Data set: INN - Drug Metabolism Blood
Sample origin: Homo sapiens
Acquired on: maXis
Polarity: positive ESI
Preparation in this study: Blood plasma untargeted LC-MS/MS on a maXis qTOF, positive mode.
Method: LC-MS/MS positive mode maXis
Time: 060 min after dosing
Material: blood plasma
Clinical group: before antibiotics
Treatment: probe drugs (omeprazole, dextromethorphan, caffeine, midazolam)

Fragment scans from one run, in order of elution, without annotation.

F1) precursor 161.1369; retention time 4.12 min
'117.981': 12, '118.079': 11, '118.970': 12, '119.087': 10, '133.100': 5, '161.134': 100

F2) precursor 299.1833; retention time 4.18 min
'121.066': 10, '142.986': 6, '155.146': 10, '202.871': 9, '218.864': 5, '240.850': 11, '251.127': 8, '253.178': 8, '253.869': 6, '263.918': 8, '279.225': 8, '282.291': 5, '287.275': 8, '299.183': 100

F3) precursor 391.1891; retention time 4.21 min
'152.120': 8, '159.120': 7, '245.817': 9, '247.209': 8, '298.267': 7, '311.113': 11, '313.746': 5, '316.819': 5, '325.138': 6, '335.139': 8, '343.849': 11, '345.981': 6, '346.117': 6, '349.004': 9, '355.183': 7, '364.754': 7, '389.242': 12, '391.189': 100

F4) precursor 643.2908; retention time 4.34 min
'192.031': 46, '221.136': 22, '227.925': 17, '265.011': 26, '287.195': 24, '295.106': 29, '319.978': 16, '335.757': 20, '346.791': 17, '362.809': 21, '375.167': 26, '397.436': 28, '413.235': 19, '454.770': 19, '457.529': 14, '461.206': 27, '463.220': 12, '464.234': 14, '476.267': 23, '481.235': 19, '528.874': 22, '536.158': 16, '541.300': 12, '550.725': 17, '568.844': 14, '573.484': 18, '579.133': 16, '579.733': 12, '581.177': 17, '582.226': 12, '604.078': 21, '605.234': 30, '612.579': 20, '624.160': 18, '643.286': 100

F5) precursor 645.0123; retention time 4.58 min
'116.077': 59, '200.105': 50, '215.881': 50, '286.989': 82, '301.117': 37, '309.067': 39, '316.197': 43, '336.804': 29, '337.704': 26, '361.229': 39, '364.001': 43, '411.772': 57, '461.003': 46, '463.213': 49, '577.379': 24, '577.722': 26, '601.024': 32, '604.018': 42, '622.009': 33, '627.682': 49, '628.355': 24, '632.202': 43, '643.281': 32, '645.012': 100

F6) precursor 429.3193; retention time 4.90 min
'111.040': 8, '129.058': 7, '184.891': 9, '211.129': 8, '219.084': 9, '227.131': 16, '245.147': 9, '256.917': 11, '263.153': 6, '269.106': 6, '305.141': 6, '311.298': 15, '312.289': 10, '317.213': 7, '351.164': 10, '363.817': 9, '371.155': 6, '373.278': 5, '375.326': 13, '381.329': 6, '385.184': 9, '391.335': 12, '393.317': 9, '403.359': 8, '404.856': 8, '406.265': 7, '409.341': 9, '413.290': 8, '414.281': 6, '427.363': 10, '429.321': 100

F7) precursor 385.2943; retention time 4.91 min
'83.086': 6, '143.014': 14, '158.996': 4, '283.780': 5, '322.315': 6, '323.270': 11, '324.317': 7, '336.672': 10, '339.222': 6, '355.218': 5, '363.783': 8, '379.811': 4, '385.296': 100

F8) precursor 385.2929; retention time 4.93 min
'90.977': 9, '161.130': 11, '179.185': 14, '198.762': 10, '215.896': 18, '298.349': 9, '301.100': 7, '310.207': 9, '314.854': 6, '323.257': 10, '325.198': 13, '326.302': 9, '344.253': 10, '346.139': 6, '357.233': 9, '376.816': 8, '385.293': 100

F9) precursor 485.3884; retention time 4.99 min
'81.069': 40, '85.064': 35, '85.099': 31, '163.115': 31, '175.150': 37, '229.122': 34, '235.246': 31, '238.123': 31, '247.235': 38, '260.137': 37, '266.204': 38, '267.195': 31, '281.248': 95, '297.181': 39, '309.238': 50, '319.228': 48, '319.260': 100, '327.172': 35, '337.265': 36, '341.201': 32, '347.254': 44, '348.266': 58, '359.330': 35, '376.821': 32, '405.337': 48, '407.722': 33, '413.347': 43, '415.373': 34, '418.822': 37, '423.353': 70, '425.372': 42, '431.354': 55, '447.339': 36, '449.264': 36, '449.355': 41, '465.355': 59

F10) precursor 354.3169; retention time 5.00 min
'77.005': 17, '89.042': 7, '94.034': 7, '95.018': 7, '99.064': 8, '102.043': 8, '103.061': 11, '117.071': 21, '153.989': 5, '167.112': 8, '194.979': 8, '227.180': 9, '231.097': 8, '233.199': 10, '247.202': 6, '251.260': 6, '254.214': 5, '255.203': 8, '271.098': 5, '288.204': 7, '313.297': 20, '315.307': 11, '331.303': 100, '332.300': 32, '333.192': 6, '338.763': 12, '344.865': 6, '349.303': 11, '349.832': 4, '350.320': 5, '354.315': 44

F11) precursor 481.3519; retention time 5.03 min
'133.102': 7, '165.133': 5, '174.992': 7, '177.024': 6, '177.096': 5, '177.124': 5, '180.853': 5, '200.049': 5, '220.077': 5, '224.048': 5, '226.051': 5, '237.076': 5, '257.059': 6, '261.260': 7, '276.913': 6, '279.225': 6, '285.231': 5, '295.156': 8, '307.213': 5, '315.241': 5, '338.224': 5, '339.249': 9, '345.237': 5, '347.223': 7, '377.339': 5, '388.341': 6, '394.796': 8, '411.020': 6, '411.300': 6, '414.014': 5, '430.347': 6, '449.367': 13, '450.059': 9, '461.362': 6, '479.368': 15, '481.347': 100

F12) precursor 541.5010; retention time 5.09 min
'97.103': 8, '129.053': 9, '169.032': 8, '174.985': 10, '184.893': 9, '202.113': 7, '211.204': 9, '224.173': 10, '243.218': 12, '245.227': 8, '283.089': 7, '295.280': 9, '298.951': 9, '306.215': 11, '323.207': 8, '385.281': 13, '410.260': 8, '411.060': 8, '411.318': 11, '428.709': 11, '462.229': 10, '462.258': 10, '475.112': 14, '481.252': 10, '482.780': 12, '485.252': 9, '487.939': 11, '503.420': 9, '505.242': 10, '507.354': 8, '521.750': 11, '522.332': 9, '536.122': 8, '539.280': 14, '539.362': 13, '541.502': 100
